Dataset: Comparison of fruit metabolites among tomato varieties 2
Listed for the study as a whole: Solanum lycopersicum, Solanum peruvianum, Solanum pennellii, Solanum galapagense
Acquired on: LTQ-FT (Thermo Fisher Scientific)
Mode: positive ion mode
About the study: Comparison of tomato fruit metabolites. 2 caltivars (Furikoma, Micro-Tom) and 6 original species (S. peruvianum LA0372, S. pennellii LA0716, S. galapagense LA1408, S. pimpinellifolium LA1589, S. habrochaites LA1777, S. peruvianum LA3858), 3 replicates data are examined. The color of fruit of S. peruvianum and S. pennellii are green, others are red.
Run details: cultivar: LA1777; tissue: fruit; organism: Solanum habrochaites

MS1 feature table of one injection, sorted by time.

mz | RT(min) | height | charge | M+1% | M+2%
325.118 | 6.57 | 3.0e4 | - | - | -
811.272 | 6.57 | 2.3e4 | - | - | -
326.011 | 6.57 | 1.6e4 | - | - | -
1101.660 | 6.57 | 1.3e4 | - | - | -
991.336 | 6.57 | 9.1e3 | - | - | -
388.181 | 6.60 | 4.6e4 | - | - | -
222.097 | 6.60 | 3.7e4 | - | - | -
324.207 | 6.60 | 1.7e4 | - | - | -
505.184 | 6.60 | 9.3e3 | - | - | -
1369.526 | 6.60 | 9.2e3 | - | - | -
365.106 | 6.60 | 8.0e3 | - | - | -
650.207 | 6.60 | 7.2e3 | - | - | -
1027.099 | 6.60 | 6.1e3 | - | - | -
685.226 | 6.63 | 5.3e4 | - | - | -
1199.417 | 6.63 | 4.6e4 | - | - | -
504.193 | 6.63 | 3.7e4 | - | - | -
1117.890 | 6.63 | 3.5e4 | - | - | -
1027.859 | 6.63 | 2.7e4 | - | - | -
848.297 | 6.63 | 2.6e4 | - | - | -
1288.446 | 6.63 | 2.1e4 | - | - | -
1108.885 | 6.63 | 1.9e4 | - | - | -
1279.941 | 6.63 | 1.8e4 | - | - | -
1028.331 | 6.63 | 1.7e4 | - | - | -
1370.977 | 6.63 | 1.7e4 | 2 | 135 | -
847.274 | 6.63 | 1.5e4 | - | - | -
195.088 | 6.63 | 1.3e4 | - | - | -
222.098 | 6.67 | 3.8e4 | - | - | -
685.253 | 6.67 | 2.6e4 | - | - | -
1370.419 | 6.67 | 1.4e4 | - | - | -
723.181 | 6.67 | 1.3e4 | - | - | -
1198.871 | 6.67 | 1.1e4 | - | - | -
138.055 | 6.70 | 6.3e4 | - | - | -
1044.382 | 6.70 | 2.5e4 | 1 | 54 | -
1065.312 | 6.70 | 2.1e4 | - | - | -
702.267 | 6.73 | 6.4e4 | 1 | 24 | -
379.038 | 6.73 | 3.4e4 | - | - | -
593.182 | 6.73 | 3.2e4 | - | - | -
724.199 | 6.73 | 1.8e4 | - | - | -
1019.296 | 6.76 | 4.5e4 | - | - | -
381.036 | 6.76 | 1.3e4 | - | - | -
195.088 | 6.79 | 1.7e4 | - | - | -
610.273 | 6.79 | 1.7e4 | - | - | -
522.203 | 6.82 | 5.2e4 | 1 | 19 | -
543.132 | 6.82 | 5.2e4 | - | - | -
294.264 | 6.82 | 2.9e4 | - | - | -
864.321 | 6.82 | 1.7e4 | - | - | -
360.146 | 6.82 | 1.4e4 | - | - | -
783.217 | 6.82 | 1.3e4 | - | - | -
252.217 | 6.82 | 1.0e4 | - | - | -
610.212 | 6.82 | 9.2e3 | - | - | -
249.206 | 6.85 | 5.5e4 | 1 | 15 | -
702.253 | 6.85 | 8.7e3 | - | - | -
1152.531 | 6.85 | 7.1e3 | - | - | -
607.161 | 6.88 | 2.3e4 | - | - | -
263.016 | 6.88 | 1.7e4 | - | - | -
225.060 | 6.88 | 1.4e4 | - | - | -
324.207 | 6.88 | 1.3e4 | - | - | -
365.105 | 6.88 | 6.9e3 | - | - | -
571.234 | 6.91 | 3.9e4 | - | - | -
981.474 | 6.91 | 2.1e4 | 2 | 102 | -
309.998 | 6.91 | 9.8e3 | - | - | -
441.101 | 6.91 | 9.3e3 | - | - | -
517.224 | 6.94 | 5.1e4 | - | - | -
540.947 | 6.94 | 1.2e4 | - | - | -
1099.423 | 6.94 | 1.1e4 | - | - | -
810.433 | 6.94 | 9.9e3 | 2 | 74 | -
469.354 | 6.94 | 8.9e3 | - | - | -
609.270 | 6.97 | 5.1e4 | 1 | 30 | -
810.397 | 6.97 | 2.2e4 | - | - | -
609.299 | 6.97 | 8.3e3 | - | - | -
725.234 | 7.00 | 2.4e4 | - | - | -
540.612 | 7.03 | 1.5e4 | - | - | -
266.233 | 7.03 | 1.3e4 | - | - | -
242.087 | 7.03 | 9.6e3 | - | - | -
391.284 | 7.03 | 7.6e3 | - | - | -
176.092 | 7.05 | 2.8e4 | - | - | -
378.039 | 7.05 | 1.9e4 | - | - | -
818.411 | 7.05 | 9.9e3 | 2 | 82 | -
522.203 | 7.08 | 2.5e4 | - | - | -
340.124 | 7.11 | 5.3e4 | - | - | -
235.182 | 7.11 | 1.9e4 | - | - | -
394.300 | 7.11 | 1.6e4 | - | - | -
378.044 | 7.11 | 8.0e3 | - | - | -
263.087 | 7.13 | 4.2e4 | - | - | -
440.175 | 7.19 | 6.6e4 | - | - | -
324.237 | 7.19 | 2.8e4 | - | - | -
249.206 | 7.22 | 3.7e4 | - | - | -
810.373 | 7.25 | 1.4e4 | - | - | -
378.026 | 7.28 | 1.3e4 | - | - | -
360.149 | 7.35 | 4.1e4 | - | - | -
811.375 | 7.35 | 7.1e3 | - | - | -
249.206 | 7.38 | 5.4e4 | - | - | -
377.041 | 7.38 | 4.7e4 | - | - | -
198.185 | 7.41 | 1.4e4 | - | - | -
382.028 | 7.41 | 1.2e4 | - | - | -
168.065 | 7.44 | 1.2e4 | - | - | -
195.086 | 7.44 | 5.7e3 | - | - | -
611.286 | 7.46 | 2.4e4 | - | - | -
811.915 | 7.46 | 2.0e4 | - | - | -
195.087 | 7.46 | 1.8e4 | - | - | -
159.113 | 7.46 | 1.5e4 | - | - | -
609.258 | 7.52 | 2.1e4 | - | - | -
1118.720 | 7.52 | 1.3e4 | - | - | -
249.206 | 7.55 | 4.6e4 | - | - | -
168.065 | 7.55 | 1.3e4 | - | - | -
376.028 | 7.55 | 1.0e4 | - | - | -
810.874 | 7.58 | 1.2e4 | - | - | -
266.232 | 7.60 | 1.4e4 | - | - | -
363.995 | 7.60 | 9.0e3 | - | - | -
309.997 | 7.66 | 1.1e4 | - | - | -
541.280 | 7.69 | 1.1e4 | - | - | -
163.060 | 7.69 | 4.1e3 | - | - | -
379.038 | 7.71 | 4.7e4 | - | - | -
308.000 | 7.74 | 1.2e4 | - | - | -
204.086 | 7.80 | 1.2e4 | - | - | -
380.041 | 7.80 | 4.0e3 | - | - | -
236.184 | 7.83 | 2.7e4 | - | - | -
812.417 | 7.85 | 8.9e3 | - | - | -
377.046 | 7.85 | 4.9e3 | - | - | -
379.043 | 7.85 | 4.8e3 | - | - | -
249.206 | 7.88 | 4.6e4 | - | - | -
811.376 | 7.88 | 7.5e3 | - | - | -
168.065 | 7.91 | 1.7e4 | - | - | -
1101.660 | 7.91 | 1.0e4 | - | - | -
811.917 | 7.94 | 2.9e4 | - | - | -
204.087 | 7.94 | 1.4e4 | - | - | -
249.206 | 7.97 | 4.7e4 | - | - | -
325.113 | 7.97 | 1.4e4 | - | - | -
810.432 | 7.97 | 9.2e3 | 1 | 53 | -
609.240 | 7.97 | 5.9e3 | - | - | -
1119.723 | 7.99 | 9.6e3 | - | - | -
1102.664 | 7.99 | 5.0e3 | - | - | -
249.206 | 8.02 | 4.4e4 | - | - | -
236.184 | 8.02 | 2.8e4 | - | - | -
360.150 | 8.02 | 2.1e4 | - | - | -
378.038 | 8.05 | 2.1e4 | - | - | -
293.008 | 8.05 | 1.1e4 | - | - | -
378.046 | 8.05 | 4.1e3 | - | - | -
168.065 | 8.11 | 1.6e4 | - | - | -
340.124 | 8.11 | 1.4e4 | - | - | -
195.029 | 8.11 | 9.6e3 | - | - | -
473.071 | 8.11 | 6.2e3 | - | - | -
376.041 | 8.14 | 1.7e4 | - | - | -
321.962 | 8.14 | 1.1e4 | - | - | -
391.284 | 8.14 | 1.0e4 | - | - | -
256.129 | 8.14 | 5.8e3 | - | - | -
540.946 | 8.16 | 2.4e4 | - | - | -
366.285 | 8.16 | 7.7e3 | - | - | -
363.996 | 8.16 | 7.2e3 | - | - | -
311.019 | 8.16 | 5.0e3 | - | - | -
249.206 | 8.19 | 4.7e4 | - | - | -
159.113 | 8.19 | 1.8e4 | - | - | -
287.222 | 8.19 | 7.3e3 | - | - | -
625.275 | 8.19 | 6.8e3 | - | - | -
305.086 | 8.19 | 6.6e3 | - | - | -
609.298 | 8.22 | 8.1e3 | - | - | -
143.118 | 8.22 | 6.4e3 | - | - | -
239.212 | 8.22 | 6.0e3 | - | - | -
150.058 | 8.25 | 8.1e3 | - | - | -
348.070 | 8.25 | 6.5e3 | - | - | -
379.042 | 8.25 | 6.1e3 | - | - | -
142.097 | 8.25 | 4.1e3 | - | - | -
195.088 | 8.28 | 1.6e4 | - | - | -
610.211 | 8.30 | 7.4e3 | - | - | -
819.413 | 8.36 | 7.4e3 | - | - | -
252.217 | 8.39 | 1.1e4 | - | - | -
150.058 | 8.39 | 7.6e3 | - | - | -
172.169 | 8.42 | 4.8e3 | - | - | -
294.264 | 8.47 | 2.7e4 | - | - | -
235.179 | 8.47 | 1.5e4 | - | - | -
541.281 | 8.47 | 9.8e3 | - | - | -
1147.755 | 8.47 | 5.0e3 | - | - | -
545.944 | 8.47 | 4.9e3 | - | - | -
834.406 | 8.50 | 5.8e3 | - | - | -
811.435 | 8.50 | 5.7e3 | - | - | -
609.290 | 8.53 | 2.6e4 | - | - | -
469.353 | 8.53 | 1.2e4 | - | - | -
612.207 | 8.53 | 7.1e3 | - | - | -
818.912 | 8.55 | 1.5e4 | - | - | -
308.000 | 8.55 | 1.1e4 | - | - | -
1146.749 | 8.55 | 7.6e3 | - | - | -
249.206 | 8.61 | 3.9e4 | - | - | -
391.284 | 8.61 | 9.9e3 | - | - | -
539.625 | 8.61 | 8.9e3 | - | - | -
150.058 | 8.61 | 6.0e3 | - | - | -
359.742 | 8.61 | 5.7e3 | - | - | -
239.212 | 8.61 | 5.3e3 | - | - | -
269.813 | 8.64 | 6.8e3 | - | - | -
470.357 | 8.64 | 5.7e3 | - | - | -
266.232 | 8.67 | 2.2e4 | - | - | -
222.097 | 8.67 | 5.6e3 | - | - | -
553.261 | 8.67 | 4.8e3 | - | - | -
224.186 | 8.69 | 7.5e3 | - | - | -
172.170 | 8.69 | 4.1e3 | - | - | -
249.206 | 8.72 | 4.2e4 | - | - | -
469.353 | 8.72 | 1.2e4 | - | - | -
325.113 | 8.72 | 1.1e4 | - | - | -
607.264 | 8.72 | 6.7e3 | - | - | -
811.435 | 8.72 | 4.7e3 | - | - | -
540.604 | 8.75 | 6.0e3 | - | - | -
295.267 | 8.78 | 6.5e3 | - | - | -
267.236 | 8.78 | 3.0e3 | - | - | -
195.088 | 8.81 | 1.4e4 | - | - | -
1146.751 | 8.81 | 5.4e3 | - | - | -
819.414 | 8.83 | 6.5e3 | - | - | -
168.065 | 8.86 | 1.5e4 | - | - | -
377.046 | 8.86 | 4.1e3 | - | - | -
381.035 | 8.89 | 1.4e4 | - | - | -
235.060 | 8.89 | 3.4e3 | - | - | -
378.045 | 8.92 | 4.5e3 | - | - | -
230.990 | 8.95 | 1.6e4 | - | - | -
210.061 | 8.95 | 1.6e4 | - | - | -
281.008 | 8.95 | 6.7e3 | - | - | -
1103.700 | 8.97 | 1.4e4 | - | - | -
309.998 | 8.97 | 1.0e4 | - | - | -
143.118 | 8.97 | 8.4e3 | - | - | -
811.370 | 8.97 | 3.4e3 | - | - | -
409.019 | 9.00 | 3.3e4 | - | - | -
234.061 | 9.00 | 3.0e4 | - | - | -
198.185 | 9.00 | 1.4e4 | - | - | -
1102.666 | 9.00 | 5.7e3 | - | - | -
279.159 | 9.00 | 5.2e3 | - | - | -
249.206 | 9.03 | 4.2e4 | - | - | -
210.061 | 9.03 | 4.1e4 | - | - | -
1102.626 | 9.03 | 3.6e3 | - | - | -
404.034 | 9.06 | 1.9e4 | - | - | -
238.092 | 9.06 | 7.0e3 | - | - | -
150.058 | 9.06 | 4.2e3 | - | - | -
407.042 | 9.09 | 8.3e3 | - | - | -
329.007 | 9.09 | 5.2e3 | - | - | -
236.114 | 9.09 | 4.0e3 | - | - | -
193.034 | 9.12 | 3.5e4 | - | - | -
207.159 | 9.12 | 1.4e4 | - | - | -
376.042 | 9.14 | 2.0e4 | - | - | -
308.021 | 9.14 | 1.2e4 | - | - | -
596.563 | 9.14 | 9.5e3 | - | - | -
238.092 | 9.17 | 1.3e4 | - | - | -
402.083 | 9.17 | 6.3e3 | - | - | -
210.061 | 9.20 | 6.6e4 | - | - | -
409.019 | 9.20 | 4.7e4 | - | - | -
423.017 | 9.20 | 3.0e4 | - | - | -
195.088 | 9.20 | 1.7e4 | - | - | -
786.141 | 9.20 | 9.9e3 | - | - | -
230.990 | 9.23 | 4.3e4 | - | - | -
385.061 | 9.23 | 4.0e4 | - | - | -
619.056 | 9.23 | 1.2e4 | - | - | -
207.160 | 9.23 | 1.1e4 | - | - | -
906.406 | 9.23 | 6.0e3 | - | - | -
423.011 | 9.23 | 5.4e3 | - | - | -
215.016 | 9.23 | 5.3e3 | - | - | -
769.115 | 9.26 | 2.0e4 | - | - | -
204.087 | 9.26 | 1.8e4 | - | - | -
631.008 | 9.26 | 1.5e4 | - | - | -
193.034 | 9.29 | 4.8e4 | - | - | -
404.035 | 9.29 | 3.0e4 | - | - | -
438.980 | 9.29 | 2.8e4 | - | - | -
596.061 | 9.29 | 2.1e4 | - | - | -
437.972 | 9.29 | 2.1e4 | 1 | 17 | -
823.035 | 9.29 | 8.5e3 | - | - | -
230.990 | 9.32 | 4.3e4 | - | - | -
249.206 | 9.32 | 4.2e4 | - | - | -
324.207 | 9.32 | 1.3e4 | - | - | -
407.043 | 9.32 | 1.2e4 | - | - | -
238.092 | 9.32 | 1.1e4 | - | - | -
692.075 | 9.32 | 1.0e4 | - | - | -
1002.440 | 9.32 | 1.0e4 | 1 | 62 | -
793.072 | 9.32 | 7.7e3 | - | - | -
1153.167 | 9.32 | 7.3e3 | - | - | -
427.030 | 9.32 | 5.6e3 | - | - | -
402.088 | 9.35 | 4.0e4 | - | - | -
577.088 | 9.35 | 1.4e4 | - | - | -
599.057 | 9.35 | 1.1e4 | - | - | -
604.955 | 9.35 | 7.1e3 | - | - | -
254.087 | 9.35 | 5.3e3 | - | - | -
610.302 | 9.35 | 3.4e3 | - | - | -
500.048 | 9.38 | 3.0e4 | - | - | -
1098.956 | 9.38 | 1.0e4 | - | - | -
596.052 | 9.38 | 8.0e3 | - | - | -
235.060 | 9.38 | 4.5e3 | - | - | -
811.435 | 9.38 | 2.8e3 | - | - | -
409.019 | 9.41 | 5.5e4 | 1 | 14 | -
601.046 | 9.41 | 2.1e4 | 1 | 23 | -
142.098 | 9.41 | 4.9e3 | - | - | -
381.035 | 9.44 | 1.3e4 | - | - | -
541.281 | 9.44 | 9.1e3 | - | - | -
1101.729 | 9.44 | 5.5e3 | 1 | 67 | -
329.007 | 9.44 | 3.8e3 | - | - | -
168.065 | 9.47 | 1.3e4 | - | - | -
163.060 | 9.47 | 8.8e3 | - | - | -
232.521 | 9.47 | 8.1e3 | - | - | -
379.038 | 9.50 | 4.4e4 | - | - | -
204.087 | 9.53 | 2.1e4 | - | - | -
500.549 | 9.53 | 7.2e3 | - | - | -
1495.780 | 9.53 | 5.7e3 | - | - | -
235.178 | 9.55 | 1.4e4 | - | - | -
198.185 | 9.55 | 1.4e4 | - | - | -
604.621 | 9.55 | 9.3e3 | - | - | -
235.060 | 9.55 | 5.0e3 | - | - | -
143.118 | 9.58 | 7.9e3 | - | - | -
193.034 | 9.62 | 2.7e4 | - | - | -
281.008 | 9.62 | 8.3e3 | - | - | -
222.097 | 9.62 | 6.3e3 | - | - | -
407.031 | 9.64 | 6.5e3 | - | - | -
551.853 | 9.68 | 7.5e3 | - | - | -
812.419 | 9.68 | 6.2e3 | - | - | -
193.034 | 9.71 | 2.6e4 | - | - | -
378.039 | 9.71 | 1.9e4 | - | - | -
609.270 | 9.74 | 5.6e4 | - | - | -
382.029 | 9.74 | 9.7e3 | - | - | -
907.430 | 9.77 | 1.4e4 | - | - | -
391.284 | 9.77 | 1.1e4 | - | - | -
249.206 | 9.80 | 3.9e4 | - | - | -
294.264 | 9.80 | 2.3e4 | 1 | 23 | -
163.060 | 9.80 | 8.9e3 | - | - | -
287.222 | 9.80 | 7.1e3 | - | - | -
810.878 | 9.83 | 5.9e3 | - | - | -
610.211 | 9.83 | 4.5e3 | - | - | -
607.264 | 9.86 | 4.9e3 | - | - | -
263.087 | 9.89 | 4.4e4 | - | - | -
236.184 | 9.89 | 2.9e4 | - | - | -
376.042 | 9.89 | 1.9e4 | - | - | -
198.185 | 9.89 | 1.4e4 | - | - | -
222.097 | 9.89 | 9.1e3 | - | - | -
423.011 | 9.89 | 4.4e3 | - | - | -
193.034 | 9.91 | 4.4e4 | - | - | -
308.021 | 9.91 | 1.4e4 | - | - | -
1119.724 | 9.91 | 7.7e3 | - | - | -
238.092 | 9.91 | 7.1e3 | - | - | -
540.603 | 9.91 | 4.2e3 | - | - | -
409.019 | 9.98 | 4.5e4 | 1 | 14 | -
324.207 | 9.98 | 1.3e4 | - | - | -
1098.452 | 9.98 | 1.0e4 | - | - | -
210.061 | 10.01 | 6.5e4 | - | - | -
402.088 | 10.01 | 4.1e4 | - | - | -
906.929 | 10.01 | 2.7e4 | - | - | -
195.088 | 10.01 | 1.5e4 | - | - | -
404.035 | 10.04 | 2.9e4 | - | - | -
631.007 | 10.04 | 1.8e4 | - | - | -
437.972 | 10.04 | 1.4e4 | - | - | -
234.058 | 10.04 | 1.1e4 | - | - | -
1101.661 | 10.04 | 9.0e3 | - | - | -
407.031 | 10.04 | 5.9e3 | - | - | -
409.020 | 10.07 | 4.1e4 | 1 | 15 | -
423.017 | 10.07 | 2.8e4 | - | - | -
692.075 | 10.07 | 1.4e4 | - | - | -
599.057 | 10.07 | 1.0e4 | - | - | -
541.281 | 10.07 | 8.1e3 | - | - | -
596.061 | 10.10 | 2.9e4 | 2 | 38 | -
238.092 | 10.10 | 1.6e4 | - | - | -
407.043 | 10.10 | 1.3e4 | - | - | -
253.092 | 10.10 | 1.0e4 | - | - | -
596.051 | 10.10 | 5.9e3 | - | - | -
769.114 | 10.14 | 5.7e4 | 1 | 29 | -
1153.168 | 10.14 | 4.5e4 | 1 | 51 | -
500.048 | 10.14 | 3.6e4 | 2 | 37 | -
577.088 | 10.14 | 3.1e4 | - | - | -
1153.669 | 10.14 | 2.7e4 | 2 | 84 | -
204.087 | 10.14 | 1.9e4 | - | - | -
1345.193 | 10.14 | 1.1e4 | - | - | -
215.016 | 10.14 | 7.1e3 | - | - | -
700.061 | 10.14 | 6.5e3 | - | - | -
377.046 | 10.14 | 4.7e3 | - | - | -
630.997 | 10.14 | 3.7e3 | - | - | -
402.088 | 10.17 | 4.4e4 | 1 | 14 | -
230.990 | 10.17 | 3.7e4 | - | - | -
1249.181 | 10.17 | 2.8e4 | 2 | 86 | -
604.047 | 10.17 | 1.1e4 | - | - | -
788.089 | 10.17 | 9.3e3 | - | - | -
1147.093 | 10.17 | 8.0e3 | - | - | -
906.407 | 10.17 | 4.8e3 | - | - | -
786.142 | 10.20 | 1.2e4 | - | - | -
409.019 | 10.24 | 4.2e4 | - | - | -
601.046 | 10.24 | 2.4e4 | - | - | -
801.307 | 10.24 | 2.1e4 | 1 | 46 | -
619.056 | 10.24 | 1.3e4 | - | - | -
279.159 | 10.24 | 7.7e3 | - | - | -
793.074 | 10.24 | 7.3e3 | - | - | -
1003.438 | 10.24 | 6.5e3 | - | - | -
230.990 | 10.27 | 3.1e4 | - | - | -
906.428 | 10.27 | 2.5e4 | - | - | -
256.129 | 10.27 | 1.7e4 | - | - | -
381.035 | 10.27 | 1.6e4 | - | - | -
198.185 | 10.27 | 1.5e4 | - | - | -
168.065 | 10.27 | 1.5e4 | - | - | -
382.029 | 10.27 | 1.0e4 | - | - | -
163.060 | 10.27 | 8.7e3 | - | - | -
402.092 | 10.27 | 3.2e3 | - | - | -
379.038 | 10.30 | 4.7e4 | - | - | -
1002.942 | 10.30 | 1.1e4 | - | - | -
907.930 | 10.30 | 5.1e3 | - | - | -
249.207 | 10.33 | 3.2e4 | - | - | -
329.007 | 10.33 | 5.4e3 | - | - | -
540.946 | 10.40 | 1.8e4 | - | - | -
325.113 | 10.40 | 1.3e4 | - | - | -
540.601 | 10.43 | 2.9e3 | - | - | -
168.065 | 10.46 | 1.2e4 | - | - | -
810.447 | 10.46 | 6.0e3 | - | - | -
834.407 | 10.46 | 5.5e3 | - | - | -
625.275 | 10.46 | 4.8e3 | - | - | -
252.217 | 10.53 | 9.1e3 | - | - | -
